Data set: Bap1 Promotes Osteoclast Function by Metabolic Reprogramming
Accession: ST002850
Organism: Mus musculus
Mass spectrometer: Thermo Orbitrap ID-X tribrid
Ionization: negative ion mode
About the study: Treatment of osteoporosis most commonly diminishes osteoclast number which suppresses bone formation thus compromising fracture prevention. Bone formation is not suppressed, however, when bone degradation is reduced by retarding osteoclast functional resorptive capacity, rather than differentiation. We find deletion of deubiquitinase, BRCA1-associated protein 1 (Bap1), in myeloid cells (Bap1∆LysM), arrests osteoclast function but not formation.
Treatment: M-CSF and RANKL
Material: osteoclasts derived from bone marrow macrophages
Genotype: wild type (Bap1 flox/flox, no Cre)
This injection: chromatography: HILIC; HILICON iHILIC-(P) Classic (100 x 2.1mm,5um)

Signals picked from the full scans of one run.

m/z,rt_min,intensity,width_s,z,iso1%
267.065,3.80,9.6e4,12,-,-
130.087,3.83,2.1e6,8,1,6
96.970,3.83,3.4e5,7,-,-
166.064,3.83,8.2e4,8,-,-
572.136,3.83,7.1e4,13,-,-
96.970,3.88,4.1e5,7,-,-
128.035,3.88,8.2e4,8,-,-
94.981,3.97,2.9e5,10,-,-
96.970,4.00,4.3e5,7,-,-
112.986,4.00,1.3e5,12,-,-
128.035,4.00,9.0e4,7,-,-
266.090,4.03,1.2e5,10,1,12
94.981,4.05,2.5e5,7,-,-
166.064,4.05,7.9e4,19,1,6
302.066,4.05,6.7e4,10,1,8
258.075,4.08,5.9e4,10,1,8
256.060,4.11,6.1e5,10,1,8
98.967,4.11,1.7e5,7,-,-
96.970,4.14,4.0e5,12,-,-
98.967,4.17,1.7e5,21,-,-
128.035,4.23,9.6e4,19,-,-
134.895,4.23,7.1e4,25,-,-
96.970,4.29,4.4e5,9,-,-
278.055,4.29,1.4e5,11,1,7
148.044,4.29,7.8e4,9,-,-
242.115,4.32,8.7e4,7,1,16
184.020,4.32,8.1e4,11,-,-
98.967,4.35,2.0e5,19,-,-
94.981,4.38,2.1e5,12,-,-
96.970,4.41,4.3e5,5,-,-
112.985,4.41,2.0e5,28,1,2
96.970,4.46,4.6e5,11,-,-
242.044,4.46,9.4e4,7,-,-
203.083,4.49,8.5e4,12,1,13
142.973,4.49,5.1e4,12,-,-
124.007,4.49,5.0e4,7,-,-
173.057,4.52,1.5e5,5,1,5
128.035,4.52,1.4e5,21,-,-
360.071,4.55,6.7e4,9,-,-
319.097,4.58,2.9e5,7,1,11
135.030,4.58,1.2e5,5,-,-
162.982,4.58,5.6e4,12,-,-
140.976,4.58,5.1e4,28,-,-
205.083,4.61,8.7e4,7,-,-
167.013,4.61,5.6e4,9,-,-
145.062,4.61,5.4e4,9,-,-
135.030,4.64,4.1e5,10,1,10
112.986,4.64,2.4e5,24,-,-
259.130,4.64,1.1e5,16,1,10
83.025,4.64,5.5e4,46,-,-
167.013,4.67,7.3e5,5,1,3
96.970,4.67,5.8e5,17,1,1
124.007,4.67,2.5e5,7,1,2
215.033,4.67,2.5e5,5,1,12
181.029,4.67,8.2e4,7,-,-
216.099,4.67,5.7e4,7,-,-
128.035,4.70,1.7e5,21,-,-
161.057,4.70,8.5e4,7,-,-
191.020,4.70,8.2e4,7,-,-
134.895,4.70,5.8e4,10,-,-
129.019,4.70,5.6e4,5,-,-
178.051,4.70,5.1e4,14,1,13
116.072,4.73,1.0e6,7,1,5
94.981,4.73,3.9e5,14,-,-
114.056,4.73,2.7e5,7,1,4
384.098,4.73,1.8e5,7,1,10
431.099,4.73,1.5e5,7,1,10
245.042,4.73,1.0e5,7,-,-
91.022,4.73,8.3e4,7,-,-
369.087,4.73,7.8e4,5,-,-
305.045,4.73,7.3e4,9,1,10
130.087,4.73,6.1e4,7,-,-
89.024,4.73,6.1e4,5,-,-
245.043,4.78,8.0e5,5,1,5
191.067,4.78,5.9e4,7,-,-
179.056,4.78,5.5e4,10,1,8
94.981,4.81,5.2e5,9,-,-
321.049,4.81,2.3e5,9,1,7
114.056,4.81,2.2e5,9,1,5
357.087,4.81,1.3e5,9,1,12
157.037,4.81,7.5e4,9,1,4
89.024,4.81,6.6e4,9,-,-
130.087,4.81,6.4e4,12,1,6
165.040,4.84,1.9e5,5,-,-
256.060,4.84,1.2e5,10,1,7
166.054,4.84,8.0e4,21,-,-
282.085,4.87,1.8e6,10,1,10
94.981,4.90,5.6e5,5,-,-
255.233,4.90,2.9e5,21,1,18
280.104,4.93,4.8e5,10,1,9
91.022,4.93,1.0e5,12,-,-
591.190,4.93,4.8e4,7,1,20
617.204,4.96,4.8e5,10,-,-
344.075,4.96,4.9e4,12,1,14
308.099,4.99,5.4e6,10,1,12
91.022,4.99,1.1e5,9,-,-
290.088,5.01,1.9e5,9,1,9
112.985,5.01,1.1e5,15,-,-
486.713,5.01,7.2e4,10,2,44
87.009,5.01,6.4e4,12,-,-
130.087,5.01,5.9e4,10,-,-
330.061,5.01,5.9e4,10,-,-
94.981,5.04,5.8e5,17,-,-
89.024,5.04,4.8e4,7,-,-
180.067,5.07,6.1e5,7,1,13
78.959,5.07,1.2e5,7,-,-
91.022,5.07,9.9e4,28,-,-
222.098,5.07,5.0e4,7,-,-
222.977,5.10,1.8e5,14,-,-
420.091,5.10,1.4e5,7,1,12
110.985,5.16,5.3e6,7,1,1
190.951,5.16,1.3e5,5,-,-
110.985,5.19,7.0e6,17,1,1
78.959,5.22,2.6e6,14,-,-
164.039,5.22,6.4e4,12,-,-
110.985,5.24,7.2e6,9,1,1
78.959,5.24,2.9e6,9,-,-
222.978,5.24,2.3e6,14,1,2
190.952,5.24,3.0e5,9,1,1
334.970,5.24,2.4e5,16,-,-
111.988,5.24,6.8e4,7,-,-
195.051,5.30,7.9e4,10,1,6
376.926,5.30,6.9e4,14,1,7
282.945,5.33,1.2e5,14,-,-
288.120,5.36,8.7e4,9,1,9
355.235,5.36,6.4e4,9,1,12
112.985,5.36,6.2e4,19,-,-
291.049,5.36,6.0e4,9,1,7
331.072,5.36,5.3e4,9,1,10
94.981,5.39,4.9e5,34,-,-
89.024,5.39,4.9e4,19,-,-
236.000,5.42,5.7e4,5,-,-
78.959,5.47,1.3e5,7,-,-
124.007,5.50,1.3e7,9,1,0
624.060,5.50,1.2e5,14,1,20
249.022,5.53,1.6e6,12,1,3
499.052,5.53,7.6e5,10,1,4
624.068,5.53,2.1e5,10,1,10
124.010,5.53,1.6e5,12,1,8
79.957,5.53,1.1e5,12,-,-
749.085,5.53,7.4e4,10,1,18
124.007,5.56,1.4e7,14,1,0
125.007,5.56,1.1e5,14,-,-
749.074,5.56,7.5e4,10,1,18
106.981,5.56,6.3e4,15,-,-
125.004,5.56,4.8e4,14,1,18
125.011,5.59,3.1e5,14,-,-
118.051,5.59,2.8e5,10,1,3
471.070,5.67,9.1e5,9,1,8
346.055,5.70,6.6e6,9,1,11
124.007,5.70,3.5e6,14,-,-
126.003,5.70,1.5e5,7,-,-
347.053,5.70,1.1e5,9,-,-
283.264,5.70,7.6e4,15,1,19
255.233,5.73,2.8e5,28,1,15
693.120,5.73,1.5e5,9,1,20
179.056,5.73,1.4e5,10,1,6
526.119,5.73,8.4e4,7,1,19
89.024,5.73,7.5e4,14,-,-
91.022,5.76,1.0e5,15,1,7
324.094,5.79,2.2e5,7,1,8
88.040,5.82,2.5e5,5,-,-
128.035,5.82,1.6e5,9,-,-
147.049,5.82,1.1e5,7,-,-
386.240,5.82,5.2e4,10,1,17
306.076,5.87,5.6e5,10,1,6
128.035,5.87,3.1e5,9,1,4
146.046,5.90,5.3e6,9,1,6
130.062,5.90,2.0e6,7,1,0
88.040,5.90,1.7e6,7,1,3
171.006,5.90,5.2e5,7,1,3
94.981,5.90,4.9e5,24,-,-
102.056,5.90,2.0e5,9,1,4
131.065,5.90,8.8e4,7,1,9
403.149,5.93,3.2e5,9,1,10
256.095,5.93,2.8e5,5,1,9
154.062,5.93,1.8e5,9,1,6
197.022,5.93,1.8e5,5,1,5
318.096,5.96,6.6e5,9,1,6
387.165,5.96,6.0e5,9,1,8
108.012,5.96,1.4e5,7,-,-
242.080,5.96,9.5e4,10,1,6
152.996,5.96,5.6e4,10,-,-
88.040,5.99,1.1e6,5,1,5
124.007,6.02,1.6e5,10,-,-
96.970,6.05,5.3e4,12,-,-
94.981,6.08,4.8e5,35,-,-
174.041,6.08,4.8e5,11,1,6
117.019,6.11,1.8e5,11,1,4
132.030,6.13,2.4e6,11,1,0
131.046,6.13,1.9e5,12,1,3
124.007,6.13,1.1e5,16,-,-
133.033,6.13,1.0e5,9,1,15
127.051,6.13,9.4e4,11,1,4
190.018,6.13,8.5e4,9,-,-
662.101,6.16,3.5e5,9,1,13
273.038,6.16,7.8e4,9,1,5
146.065,6.16,6.2e4,11,1,11
112.040,6.19,1.4e5,16,1,4
190.018,6.22,1.3e5,11,1,5
539.284,6.22,8.6e4,7,1,14
341.109,6.22,7.9e4,7,1,12
171.006,6.25,1.5e5,7,1,3
91.022,6.25,9.6e4,18,-,-
244.059,6.28,6.7e4,5,-,-
104.035,6.34,1.8e5,9,1,3
74.025,6.34,1.7e5,11,1,1
244.059,6.34,1.3e5,9,1,5
323.028,6.37,1.7e6,11,1,9
255.233,6.37,2.0e5,14,-,-
104.035,6.37,1.6e5,9,1,4
94.981,6.40,3.9e5,16,-,-
147.030,6.40,1.9e5,11,1,4
214.048,6.40,1.1e5,11,-,-
214.049,6.49,1.6e6,9,1,6
255.233,6.49,2.1e5,31,-,-
96.970,6.52,1.8e5,18,-,-
78.959,6.58,5.9e5,7,-,-
96.970,6.64,6.5e6,11,1,0
194.946,6.64,3.1e6,5,1,0
176.936,6.64,6.1e5,5,-,-
292.924,6.67,1.8e6,11,1,0
78.959,6.67,1.0e6,7,-,-
158.925,6.67,2.6e5,11,-,-
390.900,6.67,2.2e5,9,-,-
94.981,6.67,1.6e5,11,-,-
96.970,6.70,6.1e6,7,1,0
78.959,6.70,1.0e6,7,-,-
96.970,6.76,4.0e6,13,-,-
78.959,6.76,8.1e5,12,-,-
606.070,6.76,9.1e4,11,1,15
96.970,6.79,3.2e6,13,-,-
606.077,6.79,1.1e5,11,1,17
78.959,6.82,3.9e5,7,-,-
94.981,6.85,1.9e5,5,-,-
133.014,6.88,1.1e6,11,1,4
179.056,6.88,1.0e5,11,1,5
237.989,6.88,8.1e4,9,-,-
140.012,6.91,5.7e5,7,1,2
613.140,6.91,2.4e5,9,1,13
115.004,6.91,5.4e4,11,1,4
322.045,7.00,4.2e5,9,1,7
94.981,7.00,2.7e5,13,-,-
255.233,7.00,1.7e5,7,-,-
96.970,7.07,4.2e5,6,-,-
94.981,7.07,2.6e5,7,-,-
91.022,7.07,9.1e4,9,-,-
78.959,7.10,8.2e4,9,-,-
96.970,7.16,3.4e5,8,-,-
94.981,7.16,2.8e5,9,1,3
112.986,7.22,4.7e4,19,-,-
445.053,7.25,9.2e4,8,1,8
255.233,7.29,2.0e5,59,-,-
94.981,7.32,2.8e5,15,-,-
134.047,7.35,6.1e4,8,1,4
565.047,7.38,4.7e5,9,1,11
94.981,7.41,2.6e5,8,-,-
362.050,7.47,5.3e5,9,1,8
274.141,7.47,5.8e4,11,1,9
91.022,7.51,1.1e5,38,-,-
173.009,7.51,6.7e4,6,1,11
112.986,7.57,4.8e4,21,1,2
173.009,7.60,1.2e5,9,1,6
96.960,7.60,1.0e5,19,-,-
425.081,7.63,2.0e5,9,1,8
88.988,7.63,6.4e4,10,-,-
94.981,7.66,2.5e5,8,-,-
96.960,7.66,9.3e4,8,-,-
96.970,7.66,9.3e4,11,-,-
88.988,7.70,5.7e5,11,1,2
209.030,7.70,5.1e4,11,1,5
88.988,7.76,5.0e5,9,1,2
94.981,7.82,2.5e5,11,-,-
96.960,7.85,4.8e5,6,-,-
96.960,7.89,1.1e6,6,-,-
96.960,7.92,1.3e6,9,-,-
194.927,7.92,1.9e5,6,-,-
98.956,7.92,6.5e4,10,-,-
91.022,7.95,1.1e5,8,-,-
96.970,8.01,5.7e4,60,-,-
174.956,8.11,7.5e4,7,-,-
611.144,8.14,2.0e6,9,1,22
305.069,8.14,6.8e5,7,2,22
94.981,8.14,2.5e5,41,-,-
255.233,8.14,2.2e5,37,1,16
283.264,8.14,7.8e4,85,1,14
112.986,8.14,4.7e4,62,-,-
156.946,8.17,2.1e5,7,-,-
91.022,8.17,1.2e5,9,-,-
192.023,8.26,5.0e4,7,-,-
191.020,8.35,1.9e6,11,1,7
174.957,8.35,5.8e5,13,1,0
111.009,8.35,9.7e4,13,1,4
156.946,8.38,4.2e5,13,-,-
174.957,8.51,6.6e5,23,-,-
156.946,8.76,4.7e5,23,-,-
156.946,8.89,4.2e5,15,-,-
94.981,8.92,2.0e5,19,-,-
255.233,8.92,1.7e5,29,-,-
579.027,8.98,1.3e5,10,1,11
156.946,9.14,4.0e5,30,-,-
94.981,9.14,2.1e5,23,-,-
91.022,9.39,1.1e5,11,-,-
94.981,9.49,2.0e5,11,-,-
255.233,9.52,1.7e5,111,-,-
94.981,9.55,2.0e5,17,-,-
156.946,9.62,3.6e5,13,-,-
94.981,9.62,2.0e5,10,-,-
91.022,9.62,1.3e5,15,-,-
91.022,9.78,1.3e5,57,-,-
94.981,9.91,2.0e5,19,-,-
156.946,9.94,3.2e5,13,-,-
94.981,10.03,2.1e5,38,-,-
238.892,10.32,5.7e5,12,1,0
118.942,10.32,8.5e4,12,1,1
174.957,10.48,4.3e5,23,-,-
156.946,10.51,3.0e5,12,-,-
173.104,10.64,1.4e5,6,-,-
173.104,10.70,2.4e5,10,1,6
131.083,10.70,8.9e4,13,1,5
174.957,10.74,4.1e5,21,-,-
156.946,10.74,2.9e5,19,-,-
94.981,10.77,2.1e5,17,-,-
94.981,10.90,2.1e5,12,-,-
91.022,10.93,1.3e5,8,1,4
156.946,11.15,2.8e5,17,-,-
174.957,11.18,4.0e5,42,-,-
94.981,11.18,2.0e5,13,-,-
156.946,11.31,2.5e5,12,-,-
91.022,11.31,1.4e5,21,-,-
255.233,11.47,1.6e5,19,-,-
94.981,11.51,1.9e5,8,-,-
196.939,11.57,6.0e4,52,-,-
94.981,11.60,1.9e5,48,-,-
100.986,11.60,1.3e5,6,-,-
91.022,11.60,1.2e5,15,-,-
144.975,11.60,8.7e4,6,-,-
166.957,11.63,1.6e5,9,-,-
188.938,11.63,6.5e4,21,-,-
162.960,11.63,4.7e4,8,-,-
270.942,11.67,5.9e4,9,-,-
268.924,11.70,2.1e5,7,-,-
188.939,11.73,1.3e6,7,-,-
100.986,11.73,1.2e6,5,1,1
144.975,11.73,9.1e5,7,-,-
162.960,11.73,8.0e5,5,-,-
142.996,11.73,1.1e5,5,-,-
150.962,11.73,6.6e4,5,-,-
184.968,11.76,1.7e5,5,-,-
181.009,11.76,1.1e5,19,1,5
84.991,11.76,7.2e4,12,-,-
171.960,11.76,5.9e4,9,-,-
166.957,11.78,2.0e6,10,-,-
416.901,11.78,1.2e5,15,1,8
612.790,11.78,8.4e4,12,1,10
546.828,11.78,7.1e4,12,1,9
96.988,11.78,6.3e4,19,-,-
482.868,11.78,5.6e4,15,1,13
228.932,11.81,2.0e6,15,1,2
188.939,11.81,1.9e6,8,1,2
144.975,11.81,1.6e6,15,-,-
334.896,11.81,1.3e6,14,1,2
162.960,11.81,1.3e6,14,-,-
400.868,11.81,1.3e6,12,1,2
294.904,11.81,1.3e6,14,1,2
204.971,11.81,9.0e5,17,1,3
268.925,11.81,8.0e5,12,1,1
122.968,11.81,7.7e5,17,1,1
270.943,11.81,6.8e5,15,1,4
164.978,11.81,6.6e5,22,1,3
310.935,11.81,5.6e5,14,1,3
347.886,11.81,3.6e5,10,1,2
376.906,11.81,3.6e5,14,1,4
367.882,11.81,3.1e5,9,1,2
142.996,11.81,2.8e5,14,1,3
184.968,11.81,2.7e5,10,1,2
440.860,11.81,2.4e5,12,1,3
272.922,11.81,1.8e5,14,-,-
182.989,11.81,1.7e5,9,1,3
416.899,11.81,1.7e5,15,1,6
506.834,11.81,1.7e5,14,1,6
506.829,11.81,1.6e5,14,1,6
612.799,11.81,1.5e5,12,1,7
244.963,11.81,1.4e5,15,-,-
190.955,11.81,9.6e4,15,-,-
202.953,11.81,9.6e4,15,-,-
482.873,11.81,8.9e4,14,1,8
286.974,11.81,8.3e4,15,-,-
246.981,11.81,8.2e4,15,-,-
150.962,11.81,8.0e4,14,-,-
256.927,11.81,7.0e4,15,-,-
408.885,11.81,6.6e4,12,-,-
296.919,11.81,6.3e4,12,-,-
277.925,11.81,6.2e4,12,-,-
546.821,11.81,5.3e4,14,1,12
352.945,11.81,5.3e4,14,-,-
160.949,11.81,5.2e4,10,-,-
388.886,11.81,5.1e4,15,-,-
187.955,11.81,4.8e4,15,-,-
141.017,11.84,1.7e5,10,1,5
